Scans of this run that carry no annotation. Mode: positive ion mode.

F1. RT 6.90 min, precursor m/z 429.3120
up to 20%: 109.103, 138.992, 158.965, 206.887, 254.205, 254.939, 298.178, 311.299, 329.115, 362.921, 381.461, 415.160
over 20%: 226.951, 429.317

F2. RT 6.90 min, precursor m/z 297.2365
up to 20%: 158.968, 187.064, 214.910, 223.086, 257.244, 259.163
over 20%: 226.946, 297.239

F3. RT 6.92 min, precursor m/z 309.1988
up to 20%: 156.949, 158.835, 170.011, 209.117, 221.151, 229.191, 238.897, 242.215, 251.306, 273.156, 274.962, 279.142, 307.187
over 20%: 309.203

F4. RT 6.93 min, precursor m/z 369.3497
up to 20%: 119.084, 136.119, 215.180, 227.003, 233.236
over 20%: 105.073, 133.102, 135.121, 161.133, 229.205, 257.238, 269.759, 313.304, 369.354

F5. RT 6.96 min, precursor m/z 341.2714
up to 20%: 301.144, 323.285
over 20%: 123.079, 135.004, 138.956, 147.115, 262.013, 292.898, 301.206, 303.223, 322.312, 341.269

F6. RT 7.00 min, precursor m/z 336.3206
over 20%: 97.102, 134.999, 158.968, 198.186, 206.194, 293.167, 297.257, 301.278, 302.291, 319.298, 332.735, 334.222

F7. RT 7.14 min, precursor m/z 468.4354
up to 20%: 102.091, 135.057, 150.034, 180.922, 226.958, 267.193, 311.285, 436.224, 464.656, 465.375, 466.172
over 20%: 268.972, 430.126, 468.442

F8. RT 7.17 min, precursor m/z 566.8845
over 20%: 218.834, 221.273, 294.946, 362.934, 366.913, 425.381, 430.906, 450.320, 498.900, 535.304, 555.293, 563.507, 564.469, 564.584

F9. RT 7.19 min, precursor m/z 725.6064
over 20%: 250.884, 320.393, 374.305, 375.305, 376.309, 377.243, 420.877, 454.688, 484.158, 498.904, 523.248, 589.239, 666.055, 723.502

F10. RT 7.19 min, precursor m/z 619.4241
over 20%: 230.920, 259.917, 288.930, 325.145, 337.092, 364.195, 374.311, 414.868, 430.936, 434.882, 490.440, 515.876, 554.125, 574.277

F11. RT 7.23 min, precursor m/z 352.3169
over 20%: 105.081, 162.136, 190.166, 295.285, 301.361, 303.182, 307.309, 313.287, 317.294, 318.280, 331.307, 332.305, 335.292, 336.293

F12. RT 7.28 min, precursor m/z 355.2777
up to 20%: 296.297, 335.297
over 20%: 158.961, 288.931, 297.281, 311.183, 313.297, 331.298, 332.305, 336.308, 339.207, 353.160, 353.280, 355.281

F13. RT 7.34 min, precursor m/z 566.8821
over 20%: 155.073, 209.863, 224.903, 350.655, 362.932, 363.182, 363.717, 391.205, 430.259, 430.909, 502.878, 506.342, 564.460, 565.341

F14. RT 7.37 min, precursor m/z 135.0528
over 20%: 115.968, 135.052

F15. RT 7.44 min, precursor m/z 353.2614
up to 20%: 111.066, 129.074, 131.149, 199.031, 286.982
over 20%: 141.112, 216.931, 295.281, 313.300, 331.301, 333.303, 336.301, 351.151, 353.263

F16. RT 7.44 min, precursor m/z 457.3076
up to 20%: 199.149
over 20%: 152.030, 184.884, 226.173, 250.976, 270.971, 325.030, 359.230, 407.215, 411.261, 453.782, 454.422, 455.267, 455.687

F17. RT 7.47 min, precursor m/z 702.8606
over 20%: 226.952, 294.843, 362.924, 430.922, 450.273, 498.909, 566.890, 632.556, 659.456, 660.018, 690.179, 692.492, 696.563, 700.934

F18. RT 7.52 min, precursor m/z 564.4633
over 20%: 90.973, 158.961, 226.953, 298.322, 325.163, 351.363, 362.927, 405.184, 430.920, 432.909, 520.856, 533.330, 561.863, 562.463

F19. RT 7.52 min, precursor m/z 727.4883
over 20%: 285.059, 295.038, 317.900, 377.313, 437.234, 494.172, 559.813, 565.109, 592.975, 618.598, 634.891, 641.144, 689.829, 716.389

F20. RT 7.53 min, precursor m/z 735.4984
over 20%: 271.990, 317.191, 329.133, 400.072, 423.183, 430.919, 499.082, 530.686, 535.147, 608.880, 615.760, 702.864, 707.505, 733.555

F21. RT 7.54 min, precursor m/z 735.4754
up to 20%: 226.953, 259.746, 306.894, 424.892, 430.940, 460.060, 474.940, 639.120, 702.851, 732.868, 733.914
over 20%: 158.958, 362.928, 735.483

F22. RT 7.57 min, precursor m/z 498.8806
over 20%: 117.038, 126.102, 147.091, 158.963, 215.874, 226.955, 227.018, 294.947, 360.902, 430.692, 430.910, 479.402, 496.325, 497.331

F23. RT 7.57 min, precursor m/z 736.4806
over 20%: 97.032, 226.953, 242.931, 332.227, 362.928, 376.314, 415.225, 455.075, 556.662, 639.135, 689.468, 696.862, 733.523, 734.879

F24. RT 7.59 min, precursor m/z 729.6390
up to 20%: 242.925, 376.177, 376.239, 377.185, 590.884, 598.465
over 20%: 322.809, 362.943, 376.315, 377.316, 377.653, 592.820, 727.506, 728.005

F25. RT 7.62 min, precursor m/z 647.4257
up to 20%: 307.169, 317.202, 333.150, 347.111, 378.892, 406.957, 442.874, 511.330, 605.320, 619.940, 644.593, 644.950, 645.581
over 20%: 647.430

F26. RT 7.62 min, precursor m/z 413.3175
over 20%: 99.897, 259.301, 259.894, 363.076, 380.198, 410.288

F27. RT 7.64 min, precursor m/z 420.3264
up to 20%: 185.903, 222.901, 274.704, 373.280
over 20%: 105.073, 129.837, 171.139, 172.138, 173.148, 216.919, 270.990, 286.897, 289.962, 418.378

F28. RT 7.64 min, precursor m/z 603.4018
over 20%: 158.963, 162.935, 268.134, 412.253, 425.294, 429.111, 431.907, 467.939, 498.882, 532.480, 567.861, 592.611, 600.447, 603.403

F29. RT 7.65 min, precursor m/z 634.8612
over 20%: 133.990, 221.282, 323.363, 326.758, 336.047, 362.925, 386.930, 430.925, 445.240, 487.382, 498.899, 566.827, 631.405, 632.515

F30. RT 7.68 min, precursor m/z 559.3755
over 20%: 124.903, 233.170, 249.106, 250.758, 284.922, 289.915, 353.059, 420.892, 471.317, 488.891, 548.830, 549.339, 556.382, 557.466

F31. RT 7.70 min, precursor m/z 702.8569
over 20%: 158.966, 227.949, 256.154, 344.802, 347.257, 362.930, 365.146, 430.906, 436.216, 498.895, 522.066, 566.890, 567.895, 699.498

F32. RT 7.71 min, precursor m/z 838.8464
over 20%: 158.964, 198.955, 212.066, 226.957, 287.734, 362.930, 393.216, 566.911, 685.837, 702.854, 719.494, 770.855, 821.520, 837.299

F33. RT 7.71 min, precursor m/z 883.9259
over 20%: 158.963, 200.953, 226.958, 326.892, 388.816, 681.315, 702.876, 746.896, 747.527, 801.608, 808.299, 880.801, 881.551, 881.597

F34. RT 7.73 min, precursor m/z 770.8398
over 20%: 156.945, 158.958, 226.956, 273.877, 298.914, 347.167, 498.906, 558.849, 566.886, 634.811, 634.885, 635.884, 702.853, 759.826

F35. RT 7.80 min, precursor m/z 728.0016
up to 20%: 200.950, 285.151, 313.210, 409.153, 420.891, 460.924, 526.807, 566.886, 587.532, 592.832, 659.473, 725.009, 725.427
over 20%: 728.009

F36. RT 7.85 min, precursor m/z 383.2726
up to 20%: 267.085, 301.216, 324.337, 325.819, 332.224, 337.190, 352.864, 366.337, 381.141, 381.180
over 20%: 149.072, 313.198, 345.223, 383.278

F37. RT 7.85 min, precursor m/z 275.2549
over 20%: 170.905, 232.168, 238.230, 257.260, 273.161, 273.189

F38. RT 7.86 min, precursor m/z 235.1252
over 20%: 126.970, 130.357, 193.119

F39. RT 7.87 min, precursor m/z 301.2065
up to 20%: 266.708
over 20%: 230.228, 258.248, 284.874, 285.933

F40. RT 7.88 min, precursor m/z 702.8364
over 20%: 158.958, 226.765, 226.952, 230.860, 308.293, 321.126, 362.936, 430.915, 498.819, 498.905, 548.903, 565.127, 565.164, 698.464

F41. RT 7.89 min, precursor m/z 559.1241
up to 20%: 208.757, 216.923, 222.165, 226.074, 226.950, 261.079, 389.243, 398.922, 420.893, 466.876, 514.783, 516.794, 542.270
over 20%: 559.129

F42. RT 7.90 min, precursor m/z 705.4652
over 20%: 158.963, 185.046, 226.950, 294.948, 321.127, 430.917, 498.884, 498.926, 566.903, 634.905, 642.530, 702.927, 703.296, 705.473

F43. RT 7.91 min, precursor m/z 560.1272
over 20%: 226.952, 342.220, 367.221, 522.256, 522.443, 526.527, 552.580, 557.184, 558.336, 560.131

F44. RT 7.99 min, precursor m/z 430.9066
up to 20%: 164.917, 226.862, 227.795, 362.909, 387.192, 387.259, 428.374
over 20%: 158.967, 226.951, 227.954, 319.133, 413.374, 429.285

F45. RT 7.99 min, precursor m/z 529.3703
up to 20%: 362.913, 456.145, 463.182, 465.845, 482.089, 503.368, 527.125, 527.669
over 20%: 226.946, 270.233, 391.867, 505.125, 529.369

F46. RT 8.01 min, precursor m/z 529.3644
up to 20%: 135.059, 162.945, 226.947, 300.746, 410.860, 418.846, 460.295, 483.370, 511.163, 526.316, 526.820, 527.317, 527.440
over 20%: 529.368

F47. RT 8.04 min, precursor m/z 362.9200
up to 20%: 342.307, 361.205
over 20%: 158.962, 226.951, 306.259, 361.173

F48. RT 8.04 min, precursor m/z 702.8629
over 20%: 158.973, 161.831, 216.924, 226.951, 362.931, 372.169, 429.499, 430.917, 566.891, 600.939, 634.885, 699.970, 700.633, 700.776

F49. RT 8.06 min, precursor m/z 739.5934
over 20%: 242.931, 273.176, 326.316, 381.297, 430.919, 467.376, 498.891, 536.622, 536.783, 566.885, 735.991, 736.507, 737.612, 738.000

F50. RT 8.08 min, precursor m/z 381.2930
up to 20%: 106.946, 146.159, 226.952, 243.947, 263.972, 315.103, 315.234, 335.785, 341.855, 353.343, 357.207, 379.260
over 20%: 379.291, 381.295

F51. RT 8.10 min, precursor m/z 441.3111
up to 20%: 132.937, 158.961, 226.949, 280.114, 306.883, 327.856, 371.168, 373.191, 388.011, 425.380, 437.363, 439.251, 439.493
over 20%: 441.317

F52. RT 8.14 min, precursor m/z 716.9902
over 20%: 174.949, 214.150, 243.172, 272.186, 272.699, 289.232, 301.217, 301.717, 337.102, 359.255, 429.279, 446.879, 603.406, 686.435

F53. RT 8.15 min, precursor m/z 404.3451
over 20%: 171.134, 178.127, 184.895, 188.187, 226.955, 294.945, 331.274, 337.922, 362.261, 389.408, 401.674, 402.261, 402.313

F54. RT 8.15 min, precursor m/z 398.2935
up to 20%: 303.844, 392.264
over 20%: 191.015, 265.141, 390.933, 391.461, 398.298

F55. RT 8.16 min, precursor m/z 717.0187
over 20%: 128.959, 185.136, 242.845, 243.180, 272.200, 272.697, 273.199, 290.922, 386.233, 410.308, 475.344, 705.552, 714.260, 714.339

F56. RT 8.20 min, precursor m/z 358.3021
up to 20%: 158.963, 203.066, 249.144, 263.210, 273.160, 288.913, 316.157, 332.311, 333.311, 341.307, 342.113, 351.322, 356.290
over 20%: 358.307

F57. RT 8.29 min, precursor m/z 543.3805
up to 20%: 135.006, 162.937, 235.195, 242.931, 268.952, 284.807, 303.233, 324.774, 350.978, 406.201, 540.838, 541.028, 541.363
over 20%: 543.385

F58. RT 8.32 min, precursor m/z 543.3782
over 20%: 112.886, 114.852, 270.970, 279.186, 306.883, 341.303, 368.779, 453.179, 474.936, 503.998, 538.356, 540.321, 541.373, 541.455

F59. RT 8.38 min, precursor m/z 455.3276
up to 20%: 181.943, 216.927, 235.134, 307.263, 320.855, 335.762, 358.754, 368.652, 385.162, 397.409, 413.276, 452.789, 453.261
over 20%: 455.334

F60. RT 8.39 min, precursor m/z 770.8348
over 20%: 158.964, 226.950, 249.172, 362.923, 413.033, 430.916, 498.913, 566.899, 634.867, 739.093, 750.150, 767.634, 768.610, 768.649

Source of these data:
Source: Homo sapiens
Acquired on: maXis
Preparation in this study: Skin swabs extracted in 50% ethanol, analysed by LC-MS/MS on a Bruker maXis qTOF.
Run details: material: facial skin swab; time: day 1
Data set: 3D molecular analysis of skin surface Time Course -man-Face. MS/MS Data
